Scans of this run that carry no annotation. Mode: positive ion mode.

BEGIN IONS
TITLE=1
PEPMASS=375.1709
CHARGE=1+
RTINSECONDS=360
319.1089 100
375.1719 64
263.0466 43
END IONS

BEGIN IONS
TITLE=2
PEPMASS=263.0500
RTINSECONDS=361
245.1870 100
164.9298 17
203.2050 8
189.1821 8
175.1369 8
95.1167 8
149.1384 6
123.0301 6
183.1663 6
181.0088 6
246.3116 5
233.1412 5
163.1689 5
161.0022 4
END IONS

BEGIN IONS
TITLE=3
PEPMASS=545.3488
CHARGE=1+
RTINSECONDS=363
527.4645 100
484.2929 50
503.1172 38
360.2756 34
485.1141 33
471.2375 31
509.3949 24
355.3530 23
263.1708 19
313.1525 17
526.3146 16
371.3457 13
489.4065 13
487.5713 12
END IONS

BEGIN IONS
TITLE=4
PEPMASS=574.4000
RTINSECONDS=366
557.2243 100
556.3726 72
515.1389 66
542.2319 54
487.0927 36
555.5087 36
481.1129 35
517.1972 34
565.5966 26
516.2968 24
514.3639 22
511.1682 20
436.2755 20
490.2579 20
END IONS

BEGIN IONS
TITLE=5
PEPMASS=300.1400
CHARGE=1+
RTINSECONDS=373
283.2001 100
282.2168 65
264.1486 58
240.1430 36
272.1142 25
254.1733 23
170.0210 18
258.1335 17
123.0993 12
232.2222 12
205.2334 12
246.2254 10
228.1384 10
243.1727 8
END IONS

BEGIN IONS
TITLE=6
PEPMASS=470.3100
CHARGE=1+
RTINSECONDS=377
184.0731 100
104.1067 42
185.0768 41
186.0775 38
470.3127 33
105.1100 12
452.3030 11
385.1778 10
287.2492 3
END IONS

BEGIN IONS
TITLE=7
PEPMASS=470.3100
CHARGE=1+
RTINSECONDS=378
452.3157 100
184.0437 19
451.3467 11
453.3671 11
104.0899 9
185.0666 9
186.0646 7
450.3507 6
461.7295 5
105.0288 4
385.2681 3
462.4444 2
END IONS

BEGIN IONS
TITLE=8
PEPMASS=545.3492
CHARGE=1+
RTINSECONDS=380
527.2131 100
184.0645 81
485.1145 29
184.9840 17
509.0605 10
528.3033 8
385.1636 7
487.1757 5
513.2990 5
536.2441 5
503.1321 4
469.2784 4
486.1945 4
357.2125 4
END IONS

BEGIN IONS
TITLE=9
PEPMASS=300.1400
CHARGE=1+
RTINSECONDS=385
283.2731 100
264.2826 61
265.3004 44
240.1248 33
243.1745 31
226.1133 26
206.0301 15
174.0496 15
259.1245 13
284.1131 13
290.7804 10
181.2343 10
154.0302 8
110.0106 8
END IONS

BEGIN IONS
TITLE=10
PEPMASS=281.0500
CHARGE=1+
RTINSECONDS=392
263.1971 100
207.1126 45
206.0660 33
266.9789 27
264.3317 23
245.2709 21
217.1714 18
151.0673 13
193.0576 11
204.8968 10
221.1913 10
135.1372 9
149.9748 8
235.1966 8
END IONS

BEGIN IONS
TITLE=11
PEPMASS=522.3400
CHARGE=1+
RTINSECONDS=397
184.0730 100
185.0767 37
186.0774 26
104.1067 4
504.3341 3
522.3468 2
END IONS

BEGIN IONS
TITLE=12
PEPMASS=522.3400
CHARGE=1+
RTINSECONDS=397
504.2766 100
183.9823 89
184.9747 36
185.9778 25
503.3205 21
502.3445 4
END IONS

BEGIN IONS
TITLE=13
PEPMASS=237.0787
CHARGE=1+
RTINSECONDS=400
219.1906 100
104.0781 67
177.0735 18
218.2312 18
201.2165 10
161.1239 9
171.1390 9
195.2439 8
172.1690 7
179.2185 6
217.2755 4
159.9394 4
173.1887 4
119.0595 3
END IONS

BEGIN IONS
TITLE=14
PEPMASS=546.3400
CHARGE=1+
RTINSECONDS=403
184.0732 100
104.1067 39
185.0768 33
186.0775 20
546.3452 19
105.1100 12
528.3353 8
527.3328 3
485.2028 3
124.9996 3
END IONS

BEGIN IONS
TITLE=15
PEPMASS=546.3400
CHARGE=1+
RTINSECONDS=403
528.2787 100
527.3362 92
184.0005 37
185.0049 12
529.2750 10
186.0049 5
526.2645 4
485.1588 4
END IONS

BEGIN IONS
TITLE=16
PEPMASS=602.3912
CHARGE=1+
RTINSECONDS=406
544.3215 100
585.4303 13
542.3472 10
503.0589 6
593.8477 5
584.4438 4
543.6942 4
602.3935 3
END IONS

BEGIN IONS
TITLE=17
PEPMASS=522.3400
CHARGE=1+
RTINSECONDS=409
184.0731 100
104.1067 42
185.0767 39
186.0775 26
522.3452 22
105.1099 14
504.3344 10
339.2806 2
END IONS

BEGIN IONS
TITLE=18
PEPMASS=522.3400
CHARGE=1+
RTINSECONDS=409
504.3158 100
503.3474 30
184.0421 25
185.0357 9
186.0133 6
502.3423 4
END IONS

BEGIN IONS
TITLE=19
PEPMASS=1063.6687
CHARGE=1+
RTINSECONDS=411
184.0730 100
104.1067 67
544.3389 40
520.3391 37
484.2512 18
483.2476 14
485.2534 9
502.3292 8
526.3289 8
543.3250 4
124.9997 3
542.3205 3
258.1101 3
105.1099 2
END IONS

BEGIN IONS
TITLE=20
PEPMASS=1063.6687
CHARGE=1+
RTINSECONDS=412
544.2416 100
520.2557 73
543.2635 28
647.3964 20
623.2955 19
542.2225 16
502.2340 14
526.2292 11
534.3019 6
484.1770 6
558.3069 6
483.1880 3
485.1486 3
END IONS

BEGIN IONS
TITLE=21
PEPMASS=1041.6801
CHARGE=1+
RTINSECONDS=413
184.0732 100
104.1068 57
521.3424 48
520.3398 33
522.3453 31
185.0768 17
503.3329 10
105.1100 9
502.3287 7
504.3350 6
186.0776 5
124.9997 3
258.1105 2
END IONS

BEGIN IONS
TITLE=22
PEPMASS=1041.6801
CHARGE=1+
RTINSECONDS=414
521.2747 100
520.2844 74
522.2679 56
624.3829 28
625.3759 21
503.2493 15
623.3983 14
502.2659 11
504.2547 9
535.2963 6
534.2654 5
536.3837 3
END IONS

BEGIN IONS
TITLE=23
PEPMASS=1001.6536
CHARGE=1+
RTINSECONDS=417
184.0732 100
104.1068 55
520.3394 50
482.3240 48
502.3289 10
464.3131 8
258.1092 3
125.0000 3
END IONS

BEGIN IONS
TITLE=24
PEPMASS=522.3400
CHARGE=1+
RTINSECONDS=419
504.2973 100
184.0931 16
461.1875 13
503.3951 7
185.0136 6
185.9954 5
502.3320 3
END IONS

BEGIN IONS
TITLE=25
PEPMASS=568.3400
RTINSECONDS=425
509.2632 100
146.9817 62
568.3367 33
363.2891 23
385.2709 14
184.0731 8
104.1067 6
END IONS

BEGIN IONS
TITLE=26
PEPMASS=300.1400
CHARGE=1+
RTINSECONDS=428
283.0882 100
282.0998 17
264.2372 16
269.1745 15
167.9618 14
213.1536 10
114.0176 9
273.0688 9
254.2157 8
140.0206 8
248.1090 7
166.0627 6
116.0143 5
195.9825 5
END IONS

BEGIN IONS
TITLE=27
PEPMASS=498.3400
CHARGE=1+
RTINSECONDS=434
184.0731 100
185.0768 40
186.0775 30
104.1067 4
498.3439 4
480.3347 3
END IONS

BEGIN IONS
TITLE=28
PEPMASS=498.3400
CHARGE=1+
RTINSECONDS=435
480.2863 100
184.0101 84
185.0222 35
479.3211 28
186.0401 24
478.3167 5
124.9694 2
END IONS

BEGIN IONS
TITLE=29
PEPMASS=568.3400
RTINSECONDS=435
509.2633 100
104.1068 41
568.3367 16
146.9817 5
END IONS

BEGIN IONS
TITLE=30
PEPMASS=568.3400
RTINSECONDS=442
509.2633 100
104.1068 38
568.3369 17
146.9818 9
363.2890 3
385.2714 2
184.0733 2
END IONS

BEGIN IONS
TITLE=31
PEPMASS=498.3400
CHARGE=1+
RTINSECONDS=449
184.0731 100
104.1067 39
185.0768 38
186.0775 23
498.3451 15
105.1100 12
480.3348 7
315.2796 2
END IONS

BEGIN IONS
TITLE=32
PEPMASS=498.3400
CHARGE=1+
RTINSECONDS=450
479.3697 100
480.3549 70
184.0761 33
185.0680 11
104.0689 8
478.5846 5
105.0628 4
186.0952 4
END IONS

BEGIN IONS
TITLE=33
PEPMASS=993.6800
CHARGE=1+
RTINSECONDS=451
184.0732 100
497.3430 60
104.1068 60
496.3400 41
498.3452 40
185.0769 19
105.1101 11
479.3328 10
478.3299 7
186.0777 7
480.3351 7
124.9997 3
258.1099 2
END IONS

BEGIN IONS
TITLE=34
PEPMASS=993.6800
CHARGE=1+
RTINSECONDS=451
497.2571 100
496.2971 74
498.2278 58
600.3711 30
601.3448 23
479.2576 17
599.3497 16
478.2770 13
480.2568 9
511.2820 7
510.2712 5
512.2927 4
END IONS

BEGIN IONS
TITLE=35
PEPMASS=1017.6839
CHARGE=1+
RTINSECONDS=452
184.0731 100
496.3397 27
104.1068 15
522.3554 7
478.3292 5
124.9998 3
END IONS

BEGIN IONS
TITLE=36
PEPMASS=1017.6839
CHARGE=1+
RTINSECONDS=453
496.3328 100
522.3339 95
625.4194 30
478.3139 17
504.3474 13
679.3688 8
510.3512 7
536.3406 6
958.6122 3
END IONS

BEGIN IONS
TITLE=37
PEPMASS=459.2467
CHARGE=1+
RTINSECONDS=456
313.2837 100
146.9006 75
415.2115 34
335.3065 17
403.2088 7
314.2742 6
441.3703 4
END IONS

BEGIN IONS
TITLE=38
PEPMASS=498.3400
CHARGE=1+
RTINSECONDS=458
184.0732 100
104.1068 48
185.0768 42
498.3452 34
186.0775 30
105.1100 16
480.3346 12
315.2792 3
106.1105 2
END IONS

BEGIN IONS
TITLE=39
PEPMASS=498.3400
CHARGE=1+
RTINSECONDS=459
480.3547 100
479.3696 22
184.0587 20
185.0820 10
104.0597 6
186.0567 5
478.3340 4
105.0644 3
END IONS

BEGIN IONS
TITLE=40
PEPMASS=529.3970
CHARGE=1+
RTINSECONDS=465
512.3814 100
511.4073 36
184.0312 28
185.0350 6
END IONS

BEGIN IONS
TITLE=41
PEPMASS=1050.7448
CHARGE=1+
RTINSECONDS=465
184.0731 100
104.1067 56
529.3989 52
522.3553 52
511.3884 10
504.3452 9
258.1099 3
124.9997 3
END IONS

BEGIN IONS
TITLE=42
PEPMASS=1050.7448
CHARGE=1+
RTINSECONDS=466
522.3297 100
529.3671 96
625.4228 26
632.4514 26
511.3592 16
504.3216 15
536.3303 7
543.3762 6
528.6081 5
991.6071 2
END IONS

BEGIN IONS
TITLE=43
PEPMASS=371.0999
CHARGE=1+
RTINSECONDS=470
285.0093 100
355.0694 90
266.9986 57
281.0508 11
299.0609 6
149.0446 6
339.0371 4
268.9769 3
91.0573 2
END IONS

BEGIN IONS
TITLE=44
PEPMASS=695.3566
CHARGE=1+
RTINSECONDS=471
183.9874 100
677.1249 69
544.4067 41
656.8985 33
637.4600 30
678.3247 30
552.5640 17
635.5292 16
409.3314 15
659.6133 13
617.3743 13
397.1884 12
658.9163 12
672.7078 11
END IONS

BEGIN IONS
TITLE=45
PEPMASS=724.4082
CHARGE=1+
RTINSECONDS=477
638.2112 100
637.0397 36
664.3686 27
707.6018 23
675.3128 19
628.7917 19
665.3786 19
706.6788 14
392.1871 13
310.1782 9
177.8644 9
594.3243 8
336.3447 8
586.0000 8
END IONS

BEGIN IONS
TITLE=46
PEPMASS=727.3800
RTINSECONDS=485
669.3307 100
613.2679 40
670.3347 29
727.3854 25
369.1819 14
614.2726 10
557.2053 6
184.0728 2
END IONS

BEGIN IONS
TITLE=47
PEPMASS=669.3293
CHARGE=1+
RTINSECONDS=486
369.1837 100
613.2708 78
557.2087 47
669.3339 36
313.1209 35
614.2747 31
181.0267 25
370.1868 23
558.2115 16
283.1103 15
245.0947 10
314.1246 6
189.0318 4
383.1992 4
END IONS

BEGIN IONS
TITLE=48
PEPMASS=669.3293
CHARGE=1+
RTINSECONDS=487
613.2983 100
614.0773 72
558.0215 59
370.1048 38
557.0775 6
314.1282 4
368.9820 2
END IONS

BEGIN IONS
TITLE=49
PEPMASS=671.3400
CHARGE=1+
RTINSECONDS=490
615.2745 100
370.1854 74
614.2720 65
671.3379 60
369.1823 52
559.2117 41
371.1880 40
558.2095 38
181.0260 20
313.1197 19
314.1231 19
557.2047 8
315.1252 8
284.1122 8
END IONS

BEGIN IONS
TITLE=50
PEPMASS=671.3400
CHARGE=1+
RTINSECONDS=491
614.2919 100
615.1816 71
613.3408 13
370.1751 7
558.2082 7
369.1769 5
559.1859 5
371.1669 3
END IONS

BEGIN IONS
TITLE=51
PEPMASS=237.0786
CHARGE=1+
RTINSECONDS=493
219.1368 100
104.0661 23
195.1580 11
97.0194 8
217.1051 8
105.0110 7
191.0297 6
177.1735 5
171.0979 5
125.1125 5
162.8709 5
95.0890 4
179.0681 4
139.1391 3
END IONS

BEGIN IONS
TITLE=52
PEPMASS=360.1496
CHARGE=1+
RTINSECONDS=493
311.1017 100
255.1826 49
343.0726 35
240.2914 24
342.1454 21
175.1642 18
283.1724 14
300.2189 14
258.2571 12
302.1758 10
300.9057 10
252.1697 10
275.0313 9
264.1884 7
END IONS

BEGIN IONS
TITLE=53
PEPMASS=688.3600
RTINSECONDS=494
184.0730 100
125.8780 6
654.6875 5
593.1614 5
122.8428 5
104.9926 5
504.9843 4
570.5551 4
101.9030 4
123.1546 4
109.9580 4
END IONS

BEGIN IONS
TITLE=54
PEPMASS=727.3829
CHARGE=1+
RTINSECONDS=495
669.3302 100
613.2692 78
369.1826 31
557.1981 19
589.8285 7
323.2315 7
333.8778 7
213.8075 7
391.3597 7
398.8640 6
92.0812 6
399.2529 6
261.9199 6
113.8910 6
END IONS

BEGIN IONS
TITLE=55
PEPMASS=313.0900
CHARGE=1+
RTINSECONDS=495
227.0393 100
226.0432 73
225.0417 69
243.0343 53
242.0382 45
209.0287 39
241.0375 34
224.0276 31
223.0274 29
208.0322 29
207.0321 26
107.0521 22
210.0112 7
91.0382 6
END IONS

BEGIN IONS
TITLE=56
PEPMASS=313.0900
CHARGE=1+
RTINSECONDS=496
225.0641 100
208.9698 68
223.0054 56
207.0423 51
224.0658 48
207.9931 37
226.9642 37
243.0596 27
226.0522 21
211.0920 15
241.1311 14
209.9392 10
281.0980 9
271.7423 8
END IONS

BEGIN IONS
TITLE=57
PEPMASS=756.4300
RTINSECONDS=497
669.3320 100
756.4338 27
613.2682 27
554.9984 6
475.8475 6
369.1844 5
275.7035 5
652.4981 5
120.0561 5
146.8928 4
389.7756 4
113.1177 4
341.1669 4
END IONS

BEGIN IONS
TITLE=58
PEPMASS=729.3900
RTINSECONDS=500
671.3392 100
670.3350 31
615.2766 28
614.2705 20
656.5790 7
715.6917 7
352.3867 7
284.9337 7
186.0389 7
272.0360 7
415.8561 7
129.8731 6
END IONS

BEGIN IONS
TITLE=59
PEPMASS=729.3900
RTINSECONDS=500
671.2726 100
670.2739 37
669.2889 8
643.9122 4
693.4091 3
711.2457 3
672.0458 2
END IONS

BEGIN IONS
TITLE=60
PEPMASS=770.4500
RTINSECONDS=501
669.2402 100
685.1473 21
634.7145 11
752.4896 10
707.2285 9
671.3560 8
656.2220 8
711.3195 8
498.8718 7
751.6998 6
753.4672 6
738.3419 6
518.4291 5
670.4211 5
END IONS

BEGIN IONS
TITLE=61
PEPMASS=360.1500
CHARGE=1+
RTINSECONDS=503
343.2762 100
300.7699 55
282.2843 36
314.3305 26
123.0670 18
306.2751 16
296.2542 16
332.2957 16
266.1964 15
287.1719 14
155.1429 14
196.0086 13
311.0814 13
196.8804 13
END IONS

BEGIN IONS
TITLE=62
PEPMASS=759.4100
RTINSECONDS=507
401.2084 100
701.3570 35
402.2113 16
245.0936 11
702.3602 11
241.0622 7
184.0731 7
371.1977 5
301.1559 3
END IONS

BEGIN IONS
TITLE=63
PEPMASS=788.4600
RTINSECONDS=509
401.2083 100
701.3574 35
245.0934 12
241.0618 7
371.1971 6
184.0726 5
788.4603 3
645.2933 3
301.1574 2
END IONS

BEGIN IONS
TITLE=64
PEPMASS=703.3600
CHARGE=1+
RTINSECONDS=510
402.2116 100
401.2088 64
403.2140 47
245.0936 46
246.0969 27
241.0625 26
189.0311 21
242.0659 15
247.0988 7
190.0344 7
243.0675 4
301.1561 3
302.1598 3
703.3646 2
END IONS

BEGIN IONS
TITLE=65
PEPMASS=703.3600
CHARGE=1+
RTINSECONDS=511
402.1206 100
401.2553 80
403.0511 15
646.2205 7
245.0173 4
188.9425 3
241.0039 3
372.1273 3
371.1650 2
246.0331 2
END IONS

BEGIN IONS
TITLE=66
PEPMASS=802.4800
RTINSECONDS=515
701.3279 100
739.2258 28
709.2476 14
740.2728 10
700.7169 8
703.3881 4
702.3123 4
741.4144 3
710.3760 3
785.5652 3
283.2655 2
742.2573 2
784.6126 2
END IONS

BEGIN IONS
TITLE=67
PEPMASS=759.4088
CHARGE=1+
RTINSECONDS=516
401.2084 100
245.0932 19
701.3568 16
241.0625 11
371.1967 5
189.0309 3
301.1565 2
END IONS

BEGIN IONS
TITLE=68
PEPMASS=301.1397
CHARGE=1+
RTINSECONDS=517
301.1425 100
240.2327 3
245.0789 1
END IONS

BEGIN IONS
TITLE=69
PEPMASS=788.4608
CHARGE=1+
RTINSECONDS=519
401.2081 100
245.0933 20
701.3564 15
241.0621 11
189.0310 6
184.0730 6
455.3402 3
97.8708 2
613.6301 2
135.9545 2
252.1983 2
END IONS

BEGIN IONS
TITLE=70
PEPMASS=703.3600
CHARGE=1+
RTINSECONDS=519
402.2116 100
401.2086 60
403.2142 59
245.0936 47
241.0624 28
246.0968 27
189.0311 21
242.0656 16
247.0988 9
190.0341 7
243.0673 5
703.3680 3
301.1565 3
302.1595 3
END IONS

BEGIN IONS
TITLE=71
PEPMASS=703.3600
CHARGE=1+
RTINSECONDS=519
402.1269 100
401.1641 70
403.0913 41
646.1785 5
647.2691 4
245.0026 4
188.9225 3
240.9811 3
372.1034 3
246.0150 2
242.0009 2
371.0826 2
END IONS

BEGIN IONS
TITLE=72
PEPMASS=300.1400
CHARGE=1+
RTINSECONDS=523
283.2367 100
282.2521 95
265.2723 44
268.2332 38
272.2671 34
242.0606 22
98.0343 20
254.1010 17
178.9889 16
138.0115 15
168.1875 14
263.2936 13
267.1920 12
109.0555 10
END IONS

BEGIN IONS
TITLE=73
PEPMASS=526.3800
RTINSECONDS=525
184.0732 100
185.0768 38
186.0776 28
526.3771 12
508.3668 5
104.1067 4
END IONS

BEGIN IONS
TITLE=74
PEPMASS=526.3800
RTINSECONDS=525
508.3141 100
183.9892 75
184.9918 33
186.0060 23
507.4104 10
509.3280 7
506.3380 3
END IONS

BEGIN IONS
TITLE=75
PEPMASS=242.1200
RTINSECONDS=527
223.9845 100
182.0480 30
225.1162 29
200.0961 25
169.0822 16
183.0777 12
154.1158 7
80.9912 5
242.1208 5
199.2065 5
161.0245 3
184.1771 3
211.0289 3
209.1432 3
END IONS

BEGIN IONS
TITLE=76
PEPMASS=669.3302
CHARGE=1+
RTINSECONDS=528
369.1825 100
613.2684 95
557.2064 52
669.3314 45
313.1198 30
181.0261 18
283.1091 12
245.0938 7
501.1445 4
189.0311 4
383.1982 3
227.0467 3
339.1723 3
353.1874 3
END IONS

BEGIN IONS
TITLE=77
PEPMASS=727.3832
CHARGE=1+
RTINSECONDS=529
669.3477 100
667.4965 43
659.4487 21
613.3149 19
497.3499 16
359.2789 16
425.2655 14
527.3865 13
443.1818 12
691.3544 11
372.2701 10
547.4565 8
637.9807 7
624.5409 7
END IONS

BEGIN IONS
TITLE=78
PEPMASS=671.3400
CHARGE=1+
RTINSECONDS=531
615.2750 100
370.1855 79
671.3383 64
614.2722 60
369.1824 51
371.1881 46
559.2120 43
558.2097 39
313.1198 21
314.1234 20
181.0260 20
315.1254 10
283.1089 9
557.2055 8
END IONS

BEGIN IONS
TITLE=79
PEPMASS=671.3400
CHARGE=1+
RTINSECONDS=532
614.2957 100
615.1786 96
613.3360 13
370.1087 7
558.1624 7
559.1407 7
369.1161 5
371.1040 4
END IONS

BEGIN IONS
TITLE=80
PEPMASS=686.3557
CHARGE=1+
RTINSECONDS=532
669.5681 100
668.6239 30
667.6125 18
471.0131 15
504.1921 13
670.8583 12
653.5692 11
546.2265 11
627.3959 10
571.4115 9
413.3137 9
431.2628 8
601.0103 8
628.2811 8
END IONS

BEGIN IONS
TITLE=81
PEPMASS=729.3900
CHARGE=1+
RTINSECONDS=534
614.2701 100
670.3224 62
585.3093 55
690.8568 49
441.4643 48
702.8641 45
641.3875 44
558.1914 43
293.2920 42
610.7260 41
557.1974 41
134.0541 40
464.0847 40
155.8667 39
END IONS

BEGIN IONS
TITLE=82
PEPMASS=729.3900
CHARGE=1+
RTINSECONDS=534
670.2969 100
669.3304 27
671.3847 26
644.4232 25
711.5285 18
614.3156 11
657.4979 6
612.9247 5
712.3434 5
697.4231 5
559.3125 5
291.1123 5
513.1824 5
688.5518 4
END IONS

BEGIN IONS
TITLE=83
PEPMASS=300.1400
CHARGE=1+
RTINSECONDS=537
283.1950 100
282.3400 45
168.1197 17
272.0463 8
254.2644 8
174.0957 8
156.0382 7
151.9536 6
189.0470 6
243.0092 5
258.1846 5
239.2097 5
106.0723 4
171.1914 4
END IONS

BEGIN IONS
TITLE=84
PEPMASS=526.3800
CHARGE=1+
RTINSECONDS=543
184.0731 100
104.1067 42
185.0768 36
526.3766 34
186.0775 26
105.1100 13
508.3659 12
END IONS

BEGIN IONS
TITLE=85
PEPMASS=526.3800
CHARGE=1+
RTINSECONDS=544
508.3229 100
507.3295 31
184.0064 23
184.9964 9
185.9770 5
506.3049 4
END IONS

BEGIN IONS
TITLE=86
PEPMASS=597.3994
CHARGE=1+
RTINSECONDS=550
219.1741 100
597.3997 13
163.1114 2
END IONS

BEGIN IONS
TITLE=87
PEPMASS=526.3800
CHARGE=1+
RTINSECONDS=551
184.0730 100
104.1067 41
185.0767 39
526.3763 34
186.0774 28
105.1099 14
508.3658 12
END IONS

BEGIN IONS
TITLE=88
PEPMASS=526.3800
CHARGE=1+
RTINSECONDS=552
508.2967 100
183.9725 18
507.3249 14
185.0153 8
506.3185 5
186.0019 5
END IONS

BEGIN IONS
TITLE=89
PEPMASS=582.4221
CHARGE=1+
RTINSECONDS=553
283.2626 100
354.1887 14
391.1137 7
167.8564 7
396.6605 7
104.1065 6
431.3889 6
517.4700 6
515.4274 6
165.0320 6
454.8568 5
517.7673 5
146.0620 5
END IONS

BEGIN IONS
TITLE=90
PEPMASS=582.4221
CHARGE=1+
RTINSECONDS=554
565.4022 100
524.3082 55
526.1718 39
283.3090 25
564.2916 20
353.1800 6
525.0251 6
354.2505 6
547.4467 6
369.2232 5
523.2361 5
527.3290 3
408.1848 3
522.3186 3
END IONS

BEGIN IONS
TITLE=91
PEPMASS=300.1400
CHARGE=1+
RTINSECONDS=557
283.2637 100
282.2440 83
95.0000 31
240.9760 28
186.1728 21
210.9142 20
254.2644 20
167.1167 18
240.2213 17
123.0952 16
182.0876 15
258.2216 13
213.2519 13
225.0984 10
END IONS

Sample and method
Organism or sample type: Homo sapiens
MS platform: LTQ Velos ETD
Material: blood plasma
Method: LC-MS/MS lipidomics, positive mode
Clinical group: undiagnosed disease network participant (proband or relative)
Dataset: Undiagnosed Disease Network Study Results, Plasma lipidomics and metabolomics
